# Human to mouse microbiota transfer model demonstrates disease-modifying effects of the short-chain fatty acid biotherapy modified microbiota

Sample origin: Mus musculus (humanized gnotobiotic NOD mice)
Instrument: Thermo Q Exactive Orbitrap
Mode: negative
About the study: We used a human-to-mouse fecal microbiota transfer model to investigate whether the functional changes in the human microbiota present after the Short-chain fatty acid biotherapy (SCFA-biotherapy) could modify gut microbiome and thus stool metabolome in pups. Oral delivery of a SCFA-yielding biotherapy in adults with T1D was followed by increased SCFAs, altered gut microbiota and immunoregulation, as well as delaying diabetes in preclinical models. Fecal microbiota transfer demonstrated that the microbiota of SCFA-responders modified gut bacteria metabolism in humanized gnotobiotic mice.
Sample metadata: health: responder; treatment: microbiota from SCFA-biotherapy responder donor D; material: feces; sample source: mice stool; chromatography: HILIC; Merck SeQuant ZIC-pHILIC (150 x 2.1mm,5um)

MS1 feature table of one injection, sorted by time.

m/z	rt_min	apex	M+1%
303.144	10.77	2.7e5	-
139.040	10.78	2.8e6	-
282.029	10.78	1.3e6	-
332.122	10.78	1.1e6	-
463.088	10.78	7.8e5	-
155.010	10.78	6.9e5	-
389.156	10.78	6.8e5	-
239.023	10.78	6.4e5	-
350.135	10.78	6.1e5	-
215.104	10.78	5.7e5	-
290.003	10.78	5.4e5	-
193.072	10.78	4.7e5	-
535.229	10.78	4.4e5	-
118.030	10.78	4.1e5	-
291.091	10.78	3.7e5	-
205.072	10.78	3.6e5	-
268.020	10.80	2.2e6	-
145.051	10.80	7.1e5	-
132.045	10.80	5.0e5	-
199.072	10.80	4.4e5	-
197.057	10.80	3.9e5	-
140.049	10.80	2.8e5	-
435.080	10.81	1.7e6	29
144.045	10.81	5.5e5	-
270.045	10.81	4.9e5	-
278.125	10.81	4.8e5	-
403.183	10.81	4.8e5	-
250.072	10.81	4.1e5	-
91.019	10.81	2.7e5	-
223.083	10.83	6.4e5	-
111.020	10.83	6.1e5	-
272.126	10.83	5.8e5	-
432.060	10.83	5.8e5	-
192.998	10.83	3.4e5	-
206.062	10.84	2.8e6	-
160.040	10.84	2.7e6	-
188.035	10.84	1.8e6	-
274.093	10.84	1.4e6	-
244.019	10.84	9.9e5	-
444.209	10.84	5.2e5	-
170.046	10.84	5.0e5	-
157.013	10.84	4.7e5	-
113.036	10.84	4.6e5	-
92.065	10.84	3.1e5	-
150.056	10.84	2.9e5	-
474.126	10.86	2.5e6	23
496.108	10.86	1.5e6	-
93.045	10.86	9.0e5	-
438.104	10.86	8.7e5	-
229.019	10.86	7.7e5	-
153.029	10.86	6.4e5	-
457.063	10.86	5.6e5	-
451.219	10.86	5.3e5	-
564.143	10.86	4.7e5	-
598.355	10.86	4.4e5	-
399.150	10.86	4.2e5	-
250.039	10.86	3.5e5	-
339.131	10.86	3.3e5	-
117.019	10.86	3.1e5	-
242.023	10.87	2.6e6	-
206.072	10.87	1.8e6	-
535.153	10.87	1.3e6	-
131.035	10.87	7.9e5	-
288.109	10.87	7.8e5	-
449.130	10.87	7.8e5	-
136.034	10.87	6.7e5	-
325.116	10.87	6.6e5	-
473.143	10.87	6.0e5	-
169.051	10.87	5.8e5	-
256.082	10.87	5.1e5	-
174.041	10.87	4.9e5	-
417.198	10.87	4.6e5	-
209.012	10.87	4.3e5	-
384.094	10.87	4.2e5	-
322.094	10.87	3.9e5	-
395.019	10.87	3.8e5	-
130.051	10.87	3.4e5	-
329.048	10.89	1.6e6	-
135.066	10.89	9.0e5	-
194.057	10.89	8.2e5	-
557.135	10.89	6.7e5	-
392.098	10.89	6.5e5	-
534.171	10.89	6.0e5	-
352.101	10.89	5.3e5	-
380.146	10.89	4.3e5	-
96.960	10.89	4.2e5	-
271.094	10.89	4.0e5	-
247.045	10.89	3.8e5	-
197.022	10.89	2.6e5	-
397.161	10.90	9.0e5	-
322.115	10.90	6.9e5	-
288.071	10.90	6.2e5	-
134.061	10.90	5.9e5	-
250.093	10.90	4.5e5	-
331.170	10.90	4.5e5	-
128.072	10.90	4.4e5	-
116.072	10.90	4.2e5	-
396.141	10.90	3.6e5	-
291.108	10.90	2.9e5	-
203.067	10.92	2.5e6	-
267.085	10.92	5.7e5	-
290.059	10.92	5.3e5	-
248.078	10.92	4.5e5	-
365.099	10.92	4.0e5	-
323.078	10.92	3.6e5	-
342.167	10.92	3.1e5	-
116.035	10.92	2.7e5	-
123.902	10.93	1.0e6	-
334.104	10.93	6.8e5	-
366.132	10.93	5.4e5	-
305.018	10.93	4.5e5	-
458.225	10.93	4.3e5	-
220.072	10.93	3.8e5	-
818.426	10.93	3.4e5	-
433.193	10.93	3.0e5	-
429.200	10.93	2.8e5	-
305.125	10.95	9.8e5	-
350.072	10.95	9.2e5	-
317.134	10.95	6.0e5	-
196.029	10.95	4.6e5	-
328.152	10.95	4.0e5	-
108.050	10.95	4.0e5	-
167.035	10.95	3.0e5	-
563.140	10.96	1.5e6	-
441.174	10.96	5.2e5	-
282.057	10.96	4.0e5	-
260.124	10.96	3.7e5	-
538.127	10.96	3.7e5	-
277.217	10.96	2.9e5	-
129.019	10.98	4.3e5	-
237.124	10.98	3.1e5	-
443.178	10.98	2.9e5	-
299.137	10.99	1.8e6	-
120.050	10.99	5.3e5	-
341.088	10.99	5.3e5	-
268.560	10.99	2.9e5	-
225.050	10.99	2.8e5	-
137.104	11.01	2.0e6	-
261.062	11.01	6.5e5	-
276.073	11.01	4.7e5	-
254.103	11.01	4.6e5	-
470.189	11.01	3.3e5	-
630.346	11.01	3.0e5	-
430.194	11.01	2.8e5	-
155.035	11.02	9.7e5	-
175.025	11.02	6.5e5	-
382.174	11.02	5.9e5	-
181.087	11.02	5.5e5	-
343.235	11.02	5.4e5	-
223.061	11.02	3.8e5	-
170.080	11.02	2.7e5	-
252.099	11.02	2.7e5	-
130.095	11.02	2.6e5	-
182.013	11.04	5.6e5	-
130.077	11.04	4.2e5	-
431.214	11.04	3.4e5	-
361.113	11.04	2.9e5	-
191.020	11.04	2.9e5	-
388.118	11.04	2.8e5	-
144.030	11.06	5.1e5	-
225.099	11.06	5.1e5	-
178.072	11.06	4.2e5	-
211.071	11.06	4.1e5	-
147.031	11.07	1.4e6	-
154.051	11.07	5.9e5	-
130.098	11.07	4.3e5	-
207.030	11.07	3.7e5	-
221.053	11.07	3.6e5	-
408.177	11.07	3.1e5	-
176.056	11.09	1.0e6	-
267.097	11.10	2.8e6	-
316.151	11.10	1.9e6	-
181.059	11.10	8.6e5	-
214.072	11.10	8.5e5	-
285.061	11.10	4.7e5	-
137.024	11.10	4.0e5	-
226.071	11.10	3.7e5	-
332.078	11.10	2.8e5	-
360.177	11.12	8.4e5	-
204.030	11.12	7.5e5	-
283.131	11.12	3.3e5	-
203.056	11.13	1.5e6	-
261.135	11.13	9.5e5	-
243.061	11.13	3.6e5	-
445.140	11.13	3.4e5	-
159.067	11.13	2.9e5	-
317.149	11.13	2.8e5	-
172.098	11.15	2.5e6	-
182.057	11.15	1.3e6	-
343.127	11.15	3.9e5	-
447.210	11.15	3.8e5	-
127.040	11.15	3.0e5	-
229.072	11.16	2.7e6	11
287.124	11.16	2.4e6	-
308.125	11.16	1.1e6	-
137.036	11.16	9.5e5	-
277.129	11.16	6.4e5	-
259.071	11.16	4.9e5	-
246.062	11.16	3.6e5	-
385.173	11.16	3.2e5	-
